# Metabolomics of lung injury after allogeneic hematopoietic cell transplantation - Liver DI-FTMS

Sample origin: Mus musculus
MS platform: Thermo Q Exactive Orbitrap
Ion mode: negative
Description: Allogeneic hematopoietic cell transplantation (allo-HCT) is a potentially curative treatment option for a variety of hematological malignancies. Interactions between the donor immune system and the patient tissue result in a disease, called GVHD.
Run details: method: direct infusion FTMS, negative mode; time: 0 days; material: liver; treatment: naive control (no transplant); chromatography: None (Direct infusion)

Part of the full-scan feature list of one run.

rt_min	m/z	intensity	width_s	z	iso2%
5.37	848.587	7.0e4	119	-	-
5.37	858.611	6.8e4	167	-	-
5.37	563.362	6.7e4	183	-	-
5.37	738.542	6.6e4	178	-	-
5.37	912.797	6.1e4	65	-	-
5.37	657.506	5.9e4	54	-	-
5.37	655.491	5.9e4	97	-	-
5.37	654.488	5.2e4	54	-	-
5.46	793.537	8.0e5	32	1	108
5.46	821.550	5.6e5	232	-	-
5.46	794.540	5.6e5	75	1	37
5.46	891.723	5.3e5	135	1	67
5.46	819.552	3.5e5	248	-	-
5.46	915.723	3.3e5	108	1	52
5.46	849.581	3.1e5	183	1	60
5.46	869.568	3.0e5	48	-	-
5.46	913.708	2.1e5	135	1	40
5.46	923.759	1.3e5	140	1	-
5.46	742.541	1.2e5	81	1	-
5.46	873.581	1.2e5	205	1	-
5.46	916.717	1.1e5	97	-	-
5.46	849.664	8.4e4	194	-	-
5.46	829.577	8.3e4	145	-	-
5.46	872.731	7.3e4	43	-	-
5.46	865.536	6.9e4	167	-	-
5.46	875.740	6.9e4	81	-	-
5.46	833.608	6.8e4	48	-	-
5.46	869.713	6.7e4	59	-	-
5.46	926.723	6.2e4	70	1	-
5.55	919.332	1.2e5	156	-	-
5.55	830.580	9.9e4	167	-	-
5.55	789.574	8.1e4	156	-	-
5.55	809.599	7.5e4	183	-	-
5.55	871.727	7.1e4	48	-	-
5.55	834.611	7.0e4	172	-	-
5.55	911.692	6.6e4	54	-	-
5.55	921.697	6.3e4	54	-	-
5.55	878.504	6.2e4	32	-	-
5.55	791.521	6.1e4	81	-	-
5.64	219.176	4.1e6	135	1	-
5.64	816.533	1.5e6	22	-	-
5.64	819.543	7.9e5	253	-	-
5.64	894.733	4.5e5	135	1	84
5.64	895.737	4.5e5	124	1	-
5.64	917.739	3.9e5	102	-	-
5.64	889.708	3.7e5	27	-	-
5.64	898.747	3.2e5	135	1	83
5.64	899.750	3.0e5	140	1	79
5.64	920.749	2.6e5	108	1	65
5.64	919.737	2.4e5	119	1	-
5.64	825.575	2.2e5	259	-	-
5.64	919.746	2.2e5	86	1	107
5.64	903.763	2.1e5	140	1	94
5.64	891.714	2.0e5	108	-	-
5.64	904.767	1.9e5	113	1	96
5.64	803.579	1.5e5	65	-	-
5.64	909.792	1.2e5	102	1	67
5.64	876.744	9.6e4	54	1	-
5.64	847.584	9.5e4	183	-	-
5.64	925.769	9.4e4	92	-	-
5.64	902.523	9.2e4	48	-	-
5.64	940.721	8.9e4	70	-	-
5.64	898.492	8.9e4	59	-	-
5.64	941.721	8.6e4	59	1	-
5.64	1184.807	8.3e4	54	-	-
5.64	835.648	7.6e4	145	-	-
5.64	868.717	7.5e4	32	-	-
5.64	870.724	7.2e4	54	-	-
5.64	904.520	7.2e4	32	-	-
5.64	869.721	7.1e4	48	-	-
5.64	874.737	6.5e4	48	-	-
5.64	856.604	6.5e4	48	-	-
5.64	871.722	6.4e4	75	-	-
5.64	856.587	6.4e4	108	-	-
5.64	928.775	6.3e4	48	-	-
5.64	855.601	6.3e4	75	-	-
5.64	836.618	6.2e4	102	-	-
5.64	949.729	6.1e4	38	-	-
5.64	927.781	5.8e4	32	-	-
5.73	202.079	7.1e6	59	-	-
5.73	1350.793	9.9e4	75	-	-
5.73	1450.786	9.4e4	38	-	-
5.73	1384.801	7.8e4	32	-	-
5.82	582.948	1.0e5	199	-	-
6.01	898.924	3.9e2	23	-	-
6.11	203.084	6.6e2	141	-	-
6.11	1230.894	3.3e2	53	-	-
6.11	453.935	3.0e2	53	-	-
6.11	703.815	2.8e2	41	-	-
6.11	616.843	2.8e2	47	-	-
6.11	634.015	2.7e2	47	-	-
6.11	216.058	2.3e2	82	-	-
6.21	219.073	8.1e2	47	-	-
6.21	1198.462	6.2e2	53	-	-
6.21	1198.329	5.1e2	35	-	-
6.21	1198.322	5.0e2	35	-	-
6.21	221.088	4.8e2	106	-	-
6.21	243.069	4.5e2	76	-	-
6.21	1162.907	3.6e2	70	-	-
6.21	649.802	3.5e2	59	-	-
6.30	1198.555	8.4e2	53	-	-
6.30	1198.541	7.8e2	29	-	-
6.30	1198.395	6.4e2	35	-	-
6.30	1198.344	6.0e2	35	-	-
6.30	1198.571	5.5e2	41	-	-
6.30	1198.509	4.8e2	41	-	-
6.30	783.799	4.6e2	247	-	-
6.30	165.986	4.2e2	23	-	-
6.30	753.790	4.1e2	59	-	-
6.30	749.777	3.7e2	47	-	-
6.30	310.977	3.1e2	70	-	-
6.30	187.179	2.4e2	76	-	-
6.40	216.082	7.3e4	35	-	-
6.40	1198.376	7.7e2	41	-	-
6.40	749.936	7.6e2	65	-	-
6.40	1198.522	7.5e2	53	-	-
6.40	1198.365	6.2e2	29	-	-
6.40	201.961	4.8e2	70	-	-
6.40	1565.375	2.9e2	47	-	-
6.40	1031.910	2.9e2	35	-	-
6.40	246.981	2.8e2	53	-	-
6.40	627.845	2.7e2	47	-	-
6.50	219.082	3.9e4	117	-	-
6.50	1198.424	8.9e2	53	-	-
6.50	1198.474	7.8e2	53	-	-
6.50	1062.913	4.1e2	164	-	-
6.60	328.968	1.9e4	53	-	-
6.60	1198.742	1.1e3	35	-	-
6.60	1198.670	7.4e2	35	-	-
6.60	218.089	6.9e2	88	-	-
6.60	732.766	5.6e2	100	-	-
6.60	786.757	4.0e2	182	-	-
6.60	233.056	3.4e2	153	-	-
6.60	947.014	3.4e2	23	-	-
6.60	247.064	3.2e2	65	-	-
6.60	662.814	2.8e2	59	-	-
6.70	664.951	1.3e3	59	-	-
6.70	202.076	1.3e3	47	-	-
6.70	1198.774	1.2e3	47	-	-
6.70	1198.784	8.5e2	35	-	-
6.70	1198.731	8.1e2	35	-	-
6.70	1198.796	7.1e2	47	-	-
6.70	201.607	4.1e2	147	-	-
6.70	760.933	3.6e2	129	-	-
6.70	691.815	3.6e2	47	-	-
6.70	876.921	3.2e2	41	-	-
6.79	202.079	6.1e5	76	-	-
6.79	227.074	1.9e3	258	-	-
6.79	947.138	4.7e2	53	-	-
6.79	233.061	3.8e2	82	-	-
6.79	195.003	3.4e2	59	-	-
6.79	1565.551	3.1e2	53	-	-
6.79	454.965	3.0e2	53	-	-
6.89	203.086	2.1e3	53	-	-
6.89	163.026	6.1e2	100	-	-
6.89	1312.881	4.3e2	94	-	-
6.89	664.811	3.1e2	53	-	-
6.99	202.085	4.2e2	35	-	-
6.99	763.774	3.9e2	112	-	-
6.99	316.968	2.9e2	70	-	-
6.99	193.981	2.9e2	53	-	-
7.09	288.979	4.4e3	23	-	-
7.09	202.075	1.6e3	35	-	-
7.09	1346.882	6.7e2	188	-	-
7.09	255.978	5.1e2	194	-	-
7.09	725.819	4.0e2	47	-	-
7.19	216.082	7.4e4	206	-	-
7.19	705.812	3.9e2	117	-	-
7.19	454.325	3.0e2	41	-	-
7.19	294.982	2.7e2	65	-	-
7.28	220.085	6.0e3	141	-	-
7.28	1199.603	9.1e2	29	-	-
7.28	320.969	7.8e2	123	-	-
7.28	1199.614	5.0e2	47	-	-
7.28	621.789	4.7e2	47	-	-
7.28	1199.417	4.0e2	41	3	-
7.28	807.780	3.6e2	106	-	-
7.28	947.839	3.3e2	47	-	-
7.28	497.957	3.0e2	100	-	-
7.28	454.312	2.9e2	47	-	-
7.28	634.519	2.5e2	29	-	-
7.38	217.066	9.0e4	164	-	-
7.38	1199.685	1.3e3	29	-	-
7.38	1199.696	1.0e3	47	-	-
7.38	1199.581	5.7e2	41	-	-
7.38	1199.625	5.7e2	47	-	-
7.38	1566.852	5.0e2	41	-	-
7.38	1566.827	4.4e2	41	-	-
7.38	767.811	3.8e2	41	-	-
7.38	454.299	3.8e2	41	-	-
7.38	947.877	3.7e2	47	-	-
7.38	947.828	3.7e2	47	-	-
7.38	1566.937	3.4e2	47	-	-
7.38	947.765	3.1e2	47	-	-
7.38	265.669	2.5e2	35	-	-
7.48	1199.729	7.9e2	41	-	-
7.48	853.718	4.1e2	106	-	-
7.48	1199.657	4.0e2	41	-	-
7.48	754.926	3.9e2	117	-	-
7.48	314.989	3.6e2	41	-	-
7.48	1566.908	3.3e2	47	-	-
7.48	947.940	3.0e2	35	-	-
7.58	1199.517	1.1e3	47	-	-
7.58	633.948	4.9e2	65	2	-
7.58	947.860	4.4e2	41	-	-
7.58	1566.864	4.3e2	41	-	-
7.58	1566.808	3.6e2	47	-	-
7.58	947.737	3.5e2	41	-	-
7.58	947.850	3.4e2	41	-	-
7.58	1112.909	3.2e2	41	-	-
7.67	1199.482	9.2e2	35	-	-
7.67	1199.528	8.2e2	47	-	-
7.67	1199.505	7.9e2	29	-	-
7.67	1199.438	6.7e2	29	-	-
7.67	947.782	4.7e2	35	-	-
7.67	289.982	3.3e2	88	-	-
7.67	454.251	3.1e2	41	-	-
7.67	709.783	3.0e2	70	-	-
7.67	187.190	2.8e2	53	-	-
7.67	661.942	2.8e2	53	-	-
7.67	454.236	2.5e2	41	-	-
7.77	699.798	1.8e3	229	-	-
7.77	1199.706	5.7e2	47	3	-
7.77	1199.643	5.4e2	47	-	-
7.77	683.786	3.9e2	164	-	-
7.77	454.282	3.4e2	41	-	-
7.77	942.913	2.9e2	29	-	-
7.77	707.810	2.9e2	59	-	-
7.77	454.260	2.4e2	23	-	-
7.87	173.442	2.0e3	117	-	-
7.87	204.069	8.9e2	35	-	-
7.87	1197.898	2.8e2	53	-	-
7.97	202.083	8.7e2	123	-	-
7.97	789.748	5.4e2	135	-	-
7.97	187.194	3.1e2	65	-	-
7.97	731.805	3.0e2	76	-	-
8.07	202.079	6.1e5	76	-	-
8.07	286.984	1.2e3	176	-	-
8.07	743.828	4.0e2	117	-	-
8.07	831.780	3.7e2	123	-	-
8.07	1131.904	3.7e2	47	-	-
8.07	745.783	3.6e2	88	-	-
8.07	701.777	3.4e2	76	-	-
8.07	165.986	3.3e2	164	-	-
8.16	566.952	7.5e2	147	-	-
8.16	333.983	4.5e2	170	-	-
8.16	594.947	4.1e2	117	-	-
8.16	1162.906	3.1e2	117	-	-
8.16	597.951	2.9e2	65	-	-
8.26	202.080	5.2e3	29	-	-
8.26	288.979	4.0e3	70	-	-
8.26	263.984	3.5e2	70	-	-
8.26	1170.367	3.0e2	88	-	-
8.36	203.086	2.2e3	41	-	-
8.36	625.848	3.8e2	53	-	-
8.46	328.968	1.8e4	94	-	-
8.46	791.809	2.8e2	41	-	-
8.46	280.983	2.7e2	35	-	-
8.56	793.806	6.6e2	88	-	-
8.56	467.961	3.5e2	35	-	-
8.56	1199.715	3.1e2	23	-	-
8.65	1199.773	5.6e2	23	-	-
8.65	1199.898	4.5e2	47	-	-
8.65	799.933	3.6e2	47	-	-
8.65	621.789	3.0e2	29	-	-
8.75	327.977	3.8e2	47	-	-
8.75	948.220	3.3e2	41	-	-
8.85	217.068	5.7e2	29	-	-
8.95	217.066	9.1e4	59	-	-
8.95	288.979	4.2e3	41	-	-
8.95	232.064	5.5e2	159	-	-
8.95	202.089	2.4e2	82	-	-
9.05	202.079	6.1e5	70	-	-
9.05	328.968	2.0e4	59	-	-
9.05	203.086	2.4e3	29	-	-
9.05	1200.387	9.8e2	23	-	-
9.05	1413.878	4.6e2	59	-	-
9.14	948.400	4.1e2	23	-	-
9.14	942.913	3.3e2	53	-	-
9.14	795.803	2.9e2	141	-	-
9.14	187.195	2.7e2	41	-	-
9.14	187.194	2.7e2	59	-	-
9.24	550.958	3.9e2	35	-	-
9.24	1170.363	3.9e2	53	-	-
9.24	394.960	3.9e2	94	-	-
9.24	196.984	3.8e2	129	-	-
9.24	497.957	3.6e2	65	-	-
9.24	233.056	3.5e2	23	-	-
9.34	763.936	2.9e2	94	-	-
9.34	819.738	2.1e2	53	-	-
9.44	219.082	3.9e4	123	-	-
9.44	1201.081	8.1e2	18	-	-
9.44	1201.095	6.3e2	41	-	-
9.44	557.588	2.6e2	23	-	-
9.54	1201.246	6.7e2	35	-	-
9.54	725.819	2.6e2	29	-	-
9.63	173.442	2.9e3	53	-	-
9.63	665.819	5.2e2	159	-	-
9.63	949.007	2.7e2	23	-	-
9.63	597.951	2.6e2	35	-	-
9.83	288.979	4.3e3	41	-	-
9.83	203.085	2.0e3	23	-	-
9.83	1201.321	8.6e2	47	-	-
9.83	633.948	2.3e2	35	-	-
9.93	220.085	5.4e3	53	-	-
9.93	219.072	8.9e2	35	-	-
9.93	1201.500	5.2e2	23	-	-
10.02	328.968	1.9e4	35	-	-
10.02	197.976	3.0e3	35	-	-
10.02	683.786	3.2e2	53	-	-
